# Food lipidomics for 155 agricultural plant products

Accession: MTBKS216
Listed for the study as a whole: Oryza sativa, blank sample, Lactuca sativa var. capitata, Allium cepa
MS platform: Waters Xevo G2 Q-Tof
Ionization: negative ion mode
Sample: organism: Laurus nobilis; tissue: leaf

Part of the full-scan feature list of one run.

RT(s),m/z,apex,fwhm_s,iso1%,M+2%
207,813.484,8.0e2,4,-,-
207,142.883,3.1e2,49,-,-
207,299.206,2.8e2,8,-,-
207,145.055,2.2e2,6,-,-
208,221.846,5.0e2,5,-,-
208,111.009,4.3e2,12,-,-
210,705.450,7.7e2,7,-,-
211,410.371,7.5e2,9,-,-
211,808.516,3.5e2,10,-,-
211,322.711,3.3e2,15,-,-
211,1009.586,2.5e2,10,-,-
213,1025.589,6.2e2,11,-,-
213,134.035,4.0e2,11,-,-
213,1011.574,3.7e2,10,-,-
215,1033.549,6.0e2,10,-,-
215,970.575,2.7e2,19,-,-
215,101.935,2.2e2,16,-,-
218,842.447,5.6e2,8,-,-
219,485.284,2.0e2,14,-,-
221,1491.986,2.9e2,14,-,-
223,1002.587,7.9e2,8,-,-
225,746.499,6.4e2,9,-,-
225,381.338,3.6e2,10,-,-
228,849.539,7.4e2,11,-,-
228,1600.088,7.2e2,16,-,-
228,749.508,5.8e2,10,-,-
230,322.716,3.7e2,30,-,-
234,797.548,6.7e2,12,-,-
234,320.719,4.4e2,27,-,-
236,109.039,8.3e2,8,-,-
236,465.398,3.1e2,15,-,-
241,1011.634,6.7e2,13,-,-
241,847.454,3.8e2,17,-,-
243,740.527,8.1e2,10,-,-
243,810.544,7.2e2,14,-,-
243,694.459,7.0e2,11,-,-
243,121.042,3.2e2,12,-,-
245,954.601,7.7e2,6,-,-
245,299.202,2.3e2,8,-,-
246,437.400,7.0e2,8,-,-
246,843.570,4.0e2,13,-,-
246,829.594,2.9e2,10,-,-
246,667.441,2.9e2,13,-,-
247,773.534,8.3e2,4,-,-
247,692.437,2.8e2,31,-,-
248,848.555,5.0e2,4,-,-
249,914.542,2.6e2,7,-,-
250,485.288,2.7e2,6,-,-
251,777.549,8.6e2,11,-,-
251,781.617,7.0e2,8,-,-
251,838.568,4.0e2,11,-,-
251,847.569,3.3e2,10,-,-
253,849.559,5.8e2,13,-,-
253,949.512,3.4e2,7,-,-
253,1026.641,2.8e2,10,-,-
256,1014.643,7.1e2,5,-,-
256,1013.644,6.4e2,7,-,-
258,846.592,7.5e2,3,-,-
259,1077.607,6.5e2,5,-,-
259,688.503,6.3e2,8,-,-
259,111.010,6.0e2,10,-,-
259,411.386,5.4e2,6,-,-
259,531.438,4.6e2,8,-,-
259,797.619,4.2e2,7,-,-
259,1590.100,3.6e2,5,-,-
259,397.372,3.3e2,8,-,-
260,842.577,6.5e2,6,-,-
260,867.572,5.1e2,5,-,-
260,782.624,4.8e2,13,-,-
260,732.444,4.5e2,6,-,-
260,142.881,3.1e2,12,-,-
262,1006.624,6.8e2,11,-,-
262,299.202,6.2e2,9,-,-
262,187.939,2.9e2,14,-,-
262,1429.024,2.8e2,5,-,-
262,857.593,2.6e2,6,-,-
264,923.526,6.9e2,6,92,99
264,1426.008,4.6e2,6,-,-
264,734.467,2.5e2,9,-,-
264,159.973,5.2e2,3,-,-
264,133.013,3.2e2,8,-,-
265,121.044,2.0e2,8,-,-
265,1002.647,7.7e2,9,-,-
265,778.573,4.1e2,12,-,-
267,972.524,6.5e2,8,-,-
267,975.543,5.5e2,6,-,-
267,1575.957,2.7e2,7,-,-
268,1087.360,5.9e2,5,-,-
268,195.812,5.6e2,8,-,-
268,1004.543,5.3e2,8,-,-
268,1577.969,5.1e2,10,146,93
270,1000.540,6.7e2,7,-,-
270,1096.393,5.8e2,7,-,-
270,1071.548,4.9e2,7,85,-
270,199.803,4.2e2,6,-,-
270,1010.519,3.7e2,6,-,-
270,718.542,3.5e2,6,-,-
270,1036.521,3.1e2,8,-,-
270,1059.550,2.7e2,6,-,-
270,144.876,2.1e2,15,-,-
